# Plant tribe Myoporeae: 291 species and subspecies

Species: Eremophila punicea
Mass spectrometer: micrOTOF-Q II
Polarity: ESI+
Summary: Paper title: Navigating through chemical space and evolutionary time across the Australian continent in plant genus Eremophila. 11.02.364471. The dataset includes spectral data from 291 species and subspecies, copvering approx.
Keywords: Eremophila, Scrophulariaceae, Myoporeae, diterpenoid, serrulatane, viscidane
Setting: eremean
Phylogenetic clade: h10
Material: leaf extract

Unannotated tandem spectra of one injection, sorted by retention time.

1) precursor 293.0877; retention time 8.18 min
241.0855 348 | 239.0678 420 | 211.0797 295 | 201.0890 323 | 187.0781 379 | 183.0805 302 | 169.0661 605 | 155.0843 279 | 149.0606 370 | 147.0809 372 | 137.0224 634 | 135.0801 435 | 95.0121 999 | 91.0531 273

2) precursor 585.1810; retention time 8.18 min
294.1130 176 | 293.1031 793 | 276.0932 171 | 275.0910 753 | 258.0784 240 | 257.0779 999 | 239.0716 211 | 229.0862 401 | 215.0669 240 | 213.0916 208 | 197.0609 185 | 187.0738 412 | 183.0690 330 | 171.0800 420

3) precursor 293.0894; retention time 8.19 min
239.0679 317 | 211.0742 403 | 201.0939 306 | 187.0756 335 | 183.0815 476 | 169.0659 534 | 155.0858 310 | 149.0586 350 | 147.0808 466 | 137.0229 661 | 135.0800 356 | 121.0658 279 | 113.0239 467 | 95.0115 999

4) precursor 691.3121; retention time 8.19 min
361.0947 111 | 347.0857 96 | 330.1670 128 | 329.1551 595 | 327.1591 293 | 312.1510 156 | 311.1449 999 | 295.1199 121 | 168.1117 128 | 167.1077 592 | 149.0953 760 | 137.0641 212 | 107.0577 100 | 93.0705 92

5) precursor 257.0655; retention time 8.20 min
241.0842 42 | 213.0925 50 | 185.0986 54 | 149.0585 132 | 147.0808 62 | 142.0760 39 | 137.0238 227 | 121.0649 125 | 119.0859 57 | 113.0224 53 | 95.0126 999 | 93.0696 115 | 91.0552 62 | 81.0329 37

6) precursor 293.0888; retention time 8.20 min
241.0861 277 | 211.0759 386 | 201.0866 236 | 183.0784 410 | 169.0663 372 | 155.0844 324 | 149.0589 262 | 147.0774 355 | 137.0227 435 | 135.0806 571 | 123.0449 268 | 121.0631 255 | 107.0868 287 | 95.0118 999

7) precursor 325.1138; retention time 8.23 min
255.0655 82 | 241.0968 67 | 181.0551 62 | 168.0802 109 | 167.0698 999 | 163.0456 85 | 149.0940 517 | 147.0349 68 | 127.0369 131 | 125.0617 310 | 121.1038 96 | 121.0657 99 | 107.0433 120 | 93.0724 96

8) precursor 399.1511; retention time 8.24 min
284.1501 63 | 223.1326 166 | 167.1083 101 | 159.0293 103 | 150.0964 151 | 149.0954 999 | 122.1117 61 | 121.1012 141 | 119.0467 61 | 113.0252 77 | 93.0662 213 | 93.0285 60 | 73.0293 137 | 71.0097 64

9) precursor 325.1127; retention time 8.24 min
241.1149 60 | 214.0991 75 | 168.0760 88 | 167.0716 999 | 163.0342 58 | 150.0997 56 | 149.0963 545 | 149.0620 109 | 127.0378 91 | 126.0592 86 | 125.0615 321 | 121.1011 70 | 107.0472 108 | 93.0706 87

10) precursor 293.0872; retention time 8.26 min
229.0855 109 | 201.0906 104 | 183.0778 145 | 173.0962 97 | 163.0773 276 | 155.0833 84 | 135.0812 811 | 125.0583 83 | 123.0457 185 | 117.0694 102 | 107.0855 999 | 95.0492 84 | 91.0540 191 | 79.0527 94

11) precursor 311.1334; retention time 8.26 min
183.0665 218 | 167.0722 285 | 163.0768 326 | 149.0958 999 | 135.0796 653 | 125.0608 160 | 123.0442 200 | 121.1016 382 | 107.0857 424 | 97.0285 159 | 93.0693 665 | 91.0539 194 | 81.0337 173 | 79.0538 364

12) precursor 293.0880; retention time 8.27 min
229.0877 98 | 201.0927 130 | 183.0817 202 | 163.0775 238 | 145.1025 80 | 135.0807 960 | 125.0595 80 | 123.0433 248 | 117.0695 85 | 108.0893 99 | 107.0860 999 | 105.0688 89 | 91.0540 123 | 79.0538 129

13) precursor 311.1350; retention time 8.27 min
229.0871 220 | 183.0708 173 | 167.0694 283 | 163.0782 477 | 149.0966 884 | 135.0790 999 | 125.0597 241 | 123.0426 310 | 121.1008 322 | 121.0639 173 | 107.0843 624 | 93.0692 644 | 81.0348 229 | 79.0543 252

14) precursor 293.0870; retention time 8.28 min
229.0849 88 | 201.0897 131 | 187.0774 87 | 183.0753 120 | 163.0755 298 | 136.0847 89 | 135.0806 844 | 131.0863 91 | 125.0592 101 | 123.0431 193 | 108.0897 113 | 107.0857 999 | 95.0487 84 | 91.0559 124

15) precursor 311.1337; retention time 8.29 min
229.0864 284 | 183.0689 322 | 167.0704 275 | 163.0731 999 | 149.0954 951 | 147.0795 197 | 135.0801 822 | 125.0600 276 | 123.0448 277 | 121.1015 405 | 107.0855 618 | 97.0285 215 | 93.0694 611 | 79.0538 395

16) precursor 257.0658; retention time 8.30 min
201.0893 79 | 195.0702 72 | 185.1001 77 | 155.0861 208 | 149.0603 148 | 142.0765 70 | 141.0687 71 | 137.0212 127 | 129.0670 86 | 121.0646 105 | 119.0971 66 | 95.0121 999 | 91.0516 80 | 81.0330 66

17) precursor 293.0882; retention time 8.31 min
229.0837 109 | 211.0740 103 | 201.0926 119 | 183.0800 108 | 163.0756 257 | 155.0845 97 | 135.0805 847 | 125.0589 123 | 123.0448 230 | 108.0893 112 | 107.0852 999 | 97.0291 87 | 95.0495 106 | 91.0535 260

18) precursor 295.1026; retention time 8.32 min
201.0912 154 | 183.0733 137 | 163.0794 199 | 159.0780 178 | 147.0798 218 | 136.0842 142 | 135.0797 964 | 125.0564 130 | 123.0447 229 | 108.0877 182 | 107.0862 999 | 105.0716 131 | 97.0277 142 | 91.0547 206

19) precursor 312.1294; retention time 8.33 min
259.0954 296 | 231.0977 259 | 213.0884 302 | 177.0910 440 | 163.0740 292 | 159.0779 478 | 149.0951 999 | 135.0786 252 | 131.0847 291 | 121.1009 272 | 97.0282 475 | 95.0478 264 | 85.0632 287 | 79.0545 285

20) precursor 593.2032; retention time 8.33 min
427.1214 29 | 399.1718 71 | 353.0859 137 | 325.1245 49 | 260.0775 23 | 251.0947 21 | 223.1349 39 | 207.0652 107 | 179.0691 46 | 178.0595 118 | 177.0556 999 | 149.0965 126 | 148.0452 23 | 145.0306 40

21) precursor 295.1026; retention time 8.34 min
183.0747 206 | 177.0915 214 | 163.0747 236 | 159.0795 202 | 149.0939 199 | 147.0802 274 | 136.0864 189 | 135.0796 698 | 131.0864 215 | 125.0599 195 | 107.0859 999 | 97.0291 346 | 95.0495 285 | 91.0527 304

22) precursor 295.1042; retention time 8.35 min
213.0891 246 | 201.0896 441 | 177.0916 443 | 163.0740 298 | 159.0823 377 | 145.1010 233 | 135.0793 999 | 131.0865 643 | 107.0840 711 | 105.0687 285 | 97.0271 347 | 95.0487 620 | 85.0652 227 | 79.0524 258

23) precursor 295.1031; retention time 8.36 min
201.0896 429 | 195.0995 385 | 177.0897 999 | 159.0802 710 | 149.0967 728 | 147.0819 430 | 135.0804 682 | 131.0851 994 | 107.0845 670 | 105.0678 338 | 97.0280 804 | 95.0487 627 | 91.0563 483 | 81.0695 331

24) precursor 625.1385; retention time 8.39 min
339.1032 121 | 322.1132 48 | 321.0997 102 | 309.1262 37 | 288.0677 62 | 287.0527 111 | 259.1392 37 | 221.0780 51 | 208.0694 39 | 207.0625 112 | 178.0554 117 | 177.0550 999 | 147.0480 99 | 117.0274 53

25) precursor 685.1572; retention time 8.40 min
370.1345 23 | 369.1242 158 | 351.1115 48 | 318.0748 26 | 317.0663 111 | 208.0730 87 | 207.0647 999 | 177.0522 21 | 175.0384 50 | 147.0450 22

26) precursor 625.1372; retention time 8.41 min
399.1537 37 | 339.1011 113 | 321.0992 115 | 317.0625 70 | 309.0939 47 | 291.0754 33 | 287.0536 123 | 208.0580 38 | 207.0633 124 | 178.0566 195 | 177.0558 999 | 165.0524 59 | 147.0460 365 | 145.0268 55

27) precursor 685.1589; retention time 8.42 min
370.1222 32 | 369.1169 130 | 351.1046 75 | 317.0633 139 | 225.0749 21 | 208.0703 117 | 207.0647 999 | 175.0355 54 | 147.0440 24

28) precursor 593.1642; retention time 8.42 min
300.0942 190 | 299.0904 999 | 207.0664 79 | 178.0615 28 | 177.0531 130 | 73.0279 25

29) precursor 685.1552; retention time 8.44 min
370.1558 21 | 369.1125 127 | 351.1106 54 | 318.0696 26 | 317.0648 151 | 225.0763 21 | 208.0706 86 | 207.0652 999 | 175.0404 54

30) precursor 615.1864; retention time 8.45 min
330.1612 83 | 329.1543 393 | 311.1469 333 | 294.1323 73 | 293.1378 230 | 288.0549 191 | 287.0542 999 | 168.1162 94 | 167.1074 704 | 150.0969 191 | 149.0974 882 | 139.1132 97 | 121.1012 133 | 81.0687 489
